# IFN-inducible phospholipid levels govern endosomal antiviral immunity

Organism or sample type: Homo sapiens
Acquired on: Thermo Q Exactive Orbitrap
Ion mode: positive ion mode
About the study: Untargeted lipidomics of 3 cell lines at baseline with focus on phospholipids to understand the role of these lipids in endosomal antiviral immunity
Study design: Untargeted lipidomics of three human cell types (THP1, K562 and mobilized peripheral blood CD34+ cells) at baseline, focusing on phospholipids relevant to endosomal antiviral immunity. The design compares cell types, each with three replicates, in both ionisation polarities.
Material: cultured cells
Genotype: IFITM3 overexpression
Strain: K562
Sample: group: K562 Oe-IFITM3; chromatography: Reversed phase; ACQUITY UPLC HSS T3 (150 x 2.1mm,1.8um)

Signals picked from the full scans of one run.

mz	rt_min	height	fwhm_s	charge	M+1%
193.191	8.10	2.1e4	198	-	-
250.251	8.10	1.8e4	174	-	-
286.310	8.10	1.7e4	50	-	-
299.258	8.10	8.7e3	16	-	-
257.267	8.10	8.4e3	40	-	-
368.933	8.10	6.4e3	5	-	-
362.957	8.10	5.9e3	7	-	-
237.245	8.13	2.6e4	174	-	-
221.233	8.13	1.0e4	7	-	-
235.254	8.13	9.7e3	48	-	-
221.211	8.13	8.6e3	109	-	-
282.949	8.13	6.9e3	16	-	-
168.113	8.13	6.7e3	29	-	-
186.079	8.13	5.9e3	7	-	-
332.292	8.13	3.7e4	7	-	-
358.368	8.13	1.6e4	9	-	-
132.133	8.16	3.4e4	20	-	-
312.362	8.16	2.1e4	37	-	-
132.181	8.16	1.2e4	78	-	-
368.363	8.16	1.2e4	5	-	-
129.130	8.16	6.4e3	18	-	-
156.102	8.16	6.4e3	9	-	-
332.894	8.16	6.2e3	18	-	-
132.144	8.16	4.1e4	252	-	-
728.588	8.16	3.0e4	5	-	-
156.079	8.16	1.2e4	98	-	-
222.220	8.16	1.0e4	80	-	-
188.143	8.16	8.0e3	27	-	-
213.185	8.16	7.9e3	13	-	-
283.227	8.16	7.3e3	27	-	-
355.689	8.16	7.3e3	36	-	-
418.988	8.16	7.2e3	7	-	-
156.042	8.16	6.7e3	10	-	-
291.190	8.16	6.2e3	7	-	-
341.305	8.19	1.5e4	17	-	-
397.271	8.19	1.4e4	5	-	-
359.316	8.19	1.3e4	4	-	-
305.157	8.19	1.3e4	172	-	-
235.222	8.19	9.7e3	32	-	-
855.585	8.19	9.2e3	34	-	-
